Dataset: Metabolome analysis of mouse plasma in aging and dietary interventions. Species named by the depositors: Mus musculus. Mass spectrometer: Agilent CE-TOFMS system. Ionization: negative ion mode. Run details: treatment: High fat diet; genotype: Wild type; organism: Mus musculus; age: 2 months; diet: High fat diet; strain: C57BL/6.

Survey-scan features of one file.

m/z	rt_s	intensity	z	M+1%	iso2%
58.655	156	4.2e3	-	-	-
120.555	156	4.1e3	-	-	-
60.904	156	2.9e3	-	-	-
121.560	156	1.8e3	-	-	-
119.936	157	7.6e3	-	-	-
61.171	157	2.4e3	-	-	-
106.025	157	2.1e3	-	-	-
60.270	158	6.1e3	-	-	-
92.280	158	2.7e3	-	-	-
118.818	159	1.9e3	-	-	-
118.590	159	1.9e3	-	-	-
120.319	159	5.6e3	-	-	-
61.090	159	3.1e3	-	-	-
92.537	160	1.6e3	-	-	-
120.173	161	8.2e3	-	-	-
58.651	161	4.2e3	-	-	-
120.830	161	3.0e3	-	-	-
61.144	161	2.6e3	-	-	-
92.130	162	7.7e3	-	-	-
121.316	162	2.3e3	-	-	-
118.261	162	2.2e3	-	-	-
106.021	162	1.9e3	-	-	-
122.041	163	2.9e3	-	-	-
121.169	163	2.8e3	-	-	-
75.979	163	2.0e3	-	-	-
118.793	163	1.8e3	-	-	-
120.574	164	3.9e3	-	-	-
60.913	164	2.7e3	-	-	-
77.023	164	1.7e3	-	-	-
60.935	165	2.6e3	-	-	-
121.201	165	2.6e3	-	-	-
155.004	165	1.4e3	-	-	-
118.084	166	2.2e3	-	-	-
96.969	166	1.5e3	-	-	-
92.604	166	1.4e3	-	-	-
118.964	167	1.9e3	-	-	-
92.335	167	2.6e3	-	-	-
61.454	167	1.9e3	-	-	-
121.920	167	1.5e3	-	-	-
59.954	168	7.7e3	-	-	-
61.272	168	2.2e3	-	-	-
61.820	168	1.5e3	-	-	-
120.173	169	8.1e3	-	-	-
58.731	169	4.2e3	-	-	-
194.989	169	1.8e3	-	-	-
60.804	169	3.0e3	-	-	-
144.990	169	1.6e3	-	-	-
61.947	169	1.4e3	-	-	-
92.347	170	2.4e3	-	-	-
58.847	171	4.5e3	-	-	-
121.252	171	2.3e3	-	-	-
121.682	171	1.8e3	-	-	-
60.184	171	7.0e3	-	-	-
58.718	171	4.3e3	-	-	-
58.749	172	4.3e3	-	-	-
94.016	172	3.8e3	-	-	-
106.025	172	2.0e3	-	-	-
58.892	173	4.2e3	-	-	-
96.973	173	1.4e3	-	-	-
194.983	173	1.8e3	-	-	-
75.980	173	1.7e3	-	-	-
58.785	174	4.5e3	-	-	-
120.830	174	3.0e3	-	-	-
120.888	174	2.8e3	-	-	-
61.258	175	2.3e3	-	-	-
60.292	175	5.7e3	-	-	-
77.997	175	3.7e3	-	-	-
119.988	176	6.7e3	-	-	-
61.089	176	3.3e3	-	-	-
62.126	176	1.4e3	-	-	-
60.799	177	3.2e3	-	-	-
61.682	177	1.6e3	-	-	-
120.779	177	3.3e3	-	-	-
121.458	177	2.0e3	-	-	-
60.184	179	7.1e3	-	-	-
61.322	179	2.1e3	-	-	-
61.094	179	3.3e3	-	-	-
118.084	179	2.0e3	-	-	-
118.059	179	2.0e3	-	-	-
683.010	179	1.4e3	-	-	-
121.335	180	2.2e3	-	-	-
60.627	181	3.7e3	-	-	-
61.600	181	1.7e3	-	-	-
92.268	181	3.2e3	-	-	-
60.835	181	2.9e3	-	-	-
92.369	181	2.2e3	-	-	-
118.590	182	2.1e3	-	-	-
60.166	183	7.1e3	-	-	-
60.808	183	2.9e3	-	-	-
61.755	183	1.5e3	-	-	-
118.204	183	2.1e3	-	-	-
121.521	183	1.9e3	-	-	-
118.641	183	1.9e3	-	-	-
144.996	183	1.8e3	-	-	-
60.867	185	2.9e3	-	-	-
124.035	185	2.9e3	-	-	-
134.043	185	2.5e3	-	-	-
106.025	185	2.1e3	-	-	-
118.413	185	2.1e3	-	-	-
61.536	186	1.7e3	-	-	-
61.490	187	1.9e3	-	-	-
58.860	187	4.2e3	-	-	-
120.498	187	4.1e3	-	-	-
123.993	187	2.4e3	-	-	-
61.856	187	1.5e3	-	-	-
120.351	188	5.6e3	-	-	-
92.447	188	2.0e3	-	-	-
682.026	188	1.8e3	-	-	-
118.736	189	1.9e3	-	-	-
121.534	189	1.9e3	-	-	-
120.173	190	8.0e3	-	-	-
118.844	190	1.7e3	-	-	-
121.919	190	1.4e3	-	-	-
120.849	191	3.1e3	-	-	-
62.028	191	2.5e3	-	-	-
120.657	191	3.6e3	-	-	-
91.036	191	1.6e3	-	-	-
60.446	192	4.5e3	-	-	-
61.090	193	3.3e3	-	-	-
60.908	193	2.7e3	-	-	-
122.118	193	1.4e3	-	-	-
121.214	194	2.3e3	-	-	-
58.941	195	4.6e3	-	-	-
121.971	195	1.4e3	-	-	-
60.166	195	7.1e3	-	-	-
60.211	195	6.5e3	-	-	-
60.727	195	3.1e3	-	-	-
61.545	195	1.7e3	-	-	-
119.962	196	7.7e3	-	-	-
92.313	197	2.7e3	-	-	-
92.336	197	2.4e3	-	-	-
194.988	197	1.9e3	-	-	-
92.133	198	8.3e3	-	-	-
58.971	198	4.4e3	-	-	-
60.890	198	2.8e3	-	-	-
134.044	198	2.3e3	-	-	-
118.615	198	2.0e3	-	-	-
120.740	199	3.2e3	-	-	-
73.031	199	1.5e3	-	-	-
119.924	199	8.1e3	-	-	-
60.640	200	3.6e3	-	-	-
60.854	200	2.8e3	-	-	-
59.931	201	8.5e3	-	-	-
118.781	201	1.9e3	-	-	-
61.636	201	1.8e3	-	-	-
59.954	201	7.8e3	-	-	-
60.392	201	4.9e3	-	-	-
121.136	201	3.0e3	-	-	-
91.036	201	1.8e3	-	-	-
77.022	201	1.7e3	-	-	-
60.455	202	4.6e3	-	-	-
61.564	202	1.7e3	-	-	-
58.856	203	4.2e3	-	-	-
60.518	203	4.0e3	-	-	-
60.148	204	7.5e3	-	-	-
58.816	204	4.5e3	-	-	-
58.664	204	4.1e3	-	-	-
118.293	204	2.3e3	-	-	-
61.819	204	1.4e3	-	-	-
61.217	205	2.2e3	-	-	-
194.983	205	1.7e3	-	-	-
92.130	207	7.2e3	-	-	-
58.722	207	4.1e3	-	-	-
120.542	207	4.0e3	-	-	-
61.408	208	1.9e3	-	-	-
61.518	208	1.8e3	-	-	-
60.238	209	6.0e3	-	-	-
96.969	209	1.8e3	-	-	-
118.805	209	1.7e3	-	-	-
121.143	210	3.0e3	-	-	-
62.031	211	2.4e3	-	-	-
106.021	211	1.8e3	-	-	-
92.144	211	7.8e3	1	10	-
118.052	211	2.0e3	-	-	-
118.964	211	1.9e3	-	-	-
58.669	212	4.0e3	-	-	-
92.571	213	1.4e3	-	-	-
92.229	214	3.3e3	-	-	-
120.779	214	3.1e3	-	-	-
92.470	214	1.8e3	-	-	-
121.951	214	1.4e3	-	-	-
134.047	215	2.2e3	-	-	-
60.428	216	4.5e3	-	-	-
118.400	216	2.0e3	-	-	-
92.263	217	2.9e3	-	-	-
60.166	217	7.2e3	-	-	-
60.229	218	6.4e3	-	-	-
120.740	218	3.3e3	-	-	-
91.036	218	1.9e3	-	-	-
121.631	218	1.7e3	-	-	-
121.778	219	1.5e3	-	-	-
118.577	219	2.0e3	-	-	-
123.989	221	2.2e3	-	-	-
118.293	221	2.2e3	-	-	-
77.023	221	1.6e3	-	-	-
61.117	221	2.9e3	-	-	-
92.131	222	8.2e3	-	-	-
60.265	222	5.8e3	-	-	-
118.337	222	2.2e3	-	-	-
121.945	223	1.5e3	-	-	-
58.669	223	4.2e3	-	-	-
60.211	224	6.4e3	-	-	-
120.855	224	2.9e3	-	-	-
96.969	224	1.5e3	-	-	-
60.858	225	2.9e3	-	-	-
60.908	225	2.7e3	-	-	-
60.881	225	2.6e3	-	-	-
194.984	225	1.6e3	-	-	-
124.035	225	2.8e3	-	-	-
62.089	226	1.4e3	-	-	-
682.024	227	1.8e3	-	-	-
61.746	227	1.6e3	-	-	-
61.094	227	3.2e3	-	-	-
117.977	227	1.7e3	-	-	-
92.336	229	2.5e3	-	-	-
61.573	229	1.8e3	-	-	-
60.148	229	7.3e3	-	-	-
121.239	229	2.3e3	-	-	-
123.990	229	2.3e3	-	-	-
134.047	229	2.3e3	-	-	-
60.731	230	3.2e3	-	-	-
60.872	230	2.8e3	-	-	-
121.374	230	2.1e3	-	-	-
61.765	230	1.5e3	-	-	-
92.224	231	3.6e3	-	-	-
58.575	231	3.1e3	-	-	-
134.043	231	2.3e3	-	-	-
58.909	234	4.3e3	-	-	-
92.162	235	6.8e3	-	-	-
194.988	235	1.6e3	-	-	-
62.066	235	1.4e3	-	-	-
120.536	235	4.0e3	-	-	-
60.808	235	3.1e3	-	-	-
106.021	235	2.2e3	-	-	-
60.184	236	7.0e3	-	-	-
60.500	237	4.1e3	-	-	-
89.027	238	1.3e3	-	-	-
58.775	239	4.2e3	-	-	-
121.304	239	2.1e3	-	-	-
62.028	239	2.5e3	-	-	-
61.381	239	1.9e3	-	-	-
94.015	241	3.8e3	-	-	-
134.044	241	2.6e3	-	-	-
118.242	241	2.1e3	-	-	-
121.586	241	1.7e3	-	-	-
120.172	242	8.0e3	-	-	-
58.971	242	4.4e3	-	-	-
60.863	242	2.8e3	-	-	-
92.162	243	4.4e3	-	-	-
61.226	243	2.3e3	-	-	-
60.387	243	4.8e3	-	-	-
123.993	243	2.1e3	-	-	-
121.817	243	1.6e3	-	-	-
120.312	245	5.4e3	-	-	-
123.989	245	2.2e3	-	-	-
58.856	245	4.4e3	-	-	-
120.907	245	2.9e3	-	-	-
61.463	245	1.9e3	-	-	-
106.025	246	2.1e3	-	-	-
117.946	247	1.8e3	-	-	-
682.020	247	1.7e3	-	-	-
60.518	248	4.1e3	-	-	-
58.633	249	4.0e3	-	-	-
58.722	249	4.4e3	-	-	-
62.066	249	1.6e3	-	-	-
60.166	250	7.3e3	-	-	-
194.983	250	1.8e3	-	-	-
92.504	250	1.6e3	-	-	-
121.842	250	1.6e3	-	-	-
121.817	250	1.5e3	-	-	-
58.941	251	4.9e3	-	-	-
60.545	251	4.0e3	-	-	-
60.776	251	3.1e3	-	-	-
118.527	251	1.9e3	-	-	-
61.718	251	1.7e3	-	-	-
61.167	252	2.6e3	-	-	-
120.344	253	5.3e3	-	-	-
61.792	253	1.5e3	-	-	-
60.148	253	7.4e3	-	-	-
120.740	253	3.4e3	-	-	-
92.391	253	2.4e3	-	-	-
75.980	253	1.9e3	-	-	-
61.774	253	1.5e3	-	-	-
121.964	253	1.4e3	-	-	-
58.811	255	4.4e3	-	-	-
118.053	255	2.0e3	-	-	-
61.490	255	1.9e3	-	-	-
121.136	256	3.1e3	-	-	-
118.160	256	2.1e3	-	-	-
62.094	256	1.4e3	-	-	-
194.988	257	1.7e3	-	-	-
61.673	257	1.7e3	-	-	-
60.347	258	5.0e3	-	-	-
61.554	258	1.7e3	-	-	-
120.804	258	3.1e3	-	-	-
124.036	258	2.8e3	-	-	-
59.895	260	8.7e3	-	-	-
60.654	260	3.6e3	-	-	-
122.037	260	2.6e3	-	-	-
118.110	260	2.1e3	-	-	-
119.961	260	7.9e3	-	-	-
59.959	260	7.6e3	-	-	-
61.226	260	2.5e3	-	-	-
61.952	260	1.4e3	-	-	-
118.135	261	2.1e3	-	-	-
119.873	262	8.5e3	-	-	-
60.582	262	3.8e3	-	-	-
106.025	262	1.9e3	-	-	-
121.958	262	1.4e3	-	-	-
75.983	262	1.8e3	-	-	-
61.632	262	1.7e3	-	-	-
121.714	262	1.7e3	-	-	-
61.783	262	1.5e3	-	-	-
60.184	263	6.9e3	-	-	-
61.582	263	1.7e3	-	-	-
92.616	263	1.4e3	-	-	-
58.865	264	4.4e3	-	-	-
94.015	264	3.5e3	-	-	-
60.726	264	3.1e3	-	-	-
120.173	264	8.2e3	-	-	-
60.166	265	7.1e3	-	-	-
120.280	265	6.0e3	-	-	-
123.989	265	2.2e3	-	-	-
58.941	266	4.9e3	-	-	-
60.690	266	3.3e3	-	-	-
682.024	266	1.9e3	-	-	-
61.929	266	1.4e3	-	-	-
59.950	266	8.0e3	-	-	-
94.018	266	3.6e3	-	-	-
134.044	266	2.5e3	-	-	-
144.990	268	1.6e3	-	-	-
120.906	270	2.7e3	-	-	-
121.252	271	2.4e3	-	-	-
117.926	271	1.7e3	-	-	-
59.931	272	8.0e3	-	-	-
60.211	272	6.4e3	-	-	-
61.842	272	1.4e3	-	-	-
60.129	273	9.0e3	-	-	-
60.184	274	7.1e3	-	-	-
120.958	274	2.7e3	-	-	-
120.325	274	5.6e3	-	-	-
60.718	276	3.2e3	-	-	-
134.044	276	2.1e3	-	-	-
682.029	276	1.8e3	-	-	-
61.500	276	1.8e3	-	-	-
61.737	276	1.6e3	-	-	-
92.314	278	2.8e3	-	-	-
58.642	278	3.9e3	-	-	-
94.018	278	3.2e3	-	-	-
120.849	279	2.9e3	-	-	-
118.084	279	2.1e3	-	-	-
61.924	279	1.5e3	-	-	-
92.218	280	3.4e3	-	-	-
121.226	280	2.4e3	-	-	-
77.024	280	2.0e3	-	-	-
91.033	280	1.6e3	-	-	-
60.143	280	7.4e3	-	-	-
61.385	280	2.0e3	-	-	-
61.847	280	1.4e3	-	-	-
121.842	282	1.6e3	-	-	-
118.501	282	2.0e3	-	-	-
60.500	283	4.2e3	-	-	-
60.736	283	3.3e3	-	-	-
118.768	283	1.8e3	-	-	-
120.242	284	6.3e3	-	-	-
58.891	284	4.3e3	-	-	-
60.672	284	3.3e3	-	-	-
61.208	284	2.3e3	-	-	-
121.303	284	2.2e3	-	-	-
118.558	284	2.0e3	-	-	-
61.090	285	3.2e3	-	-	-
123.993	285	2.1e3	-	-	-
61.838	286	1.5e3	-	-	-
96.973	286	1.4e3	-	-	-
118.933	286	2.0e3	-	-	-
61.308	287	2.1e3	-	-	-
121.457	287	2.1e3	-	-	-
106.025	287	2.0e3	-	-	-
124.035	288	2.6e3	-	-	-
58.829	289	4.3e3	-	-	-
134.044	289	2.4e3	-	-	-
75.980	289	1.9e3	-	-	-
60.899	290	2.6e3	-	-	-
121.258	290	2.6e3	-	-	-
61.874	290	1.5e3	-	-	-
120.446	290	4.8e3	-	-	-
60.401	290	4.7e3	-	-	-
118.185	292	2.1e3	-	-	-
60.166	293	7.0e3	-	-	-
120.887	293	2.8e3	-	-	-
62.024	293	2.4e3	-	-	-
118.666	293	1.8e3	-	-	-
62.085	293	1.4e3	-	-	-
58.865	294	4.3e3	-	-	-
94.014	296	3.9e3	-	-	-
58.488	296	2.2e3	-	-	-
120.562	297	3.8e3	-	-	-
61.254	297	2.3e3	-	-	-
144.996	297	1.7e3	-	-	-
96.969	297	1.5e3	-	-	-
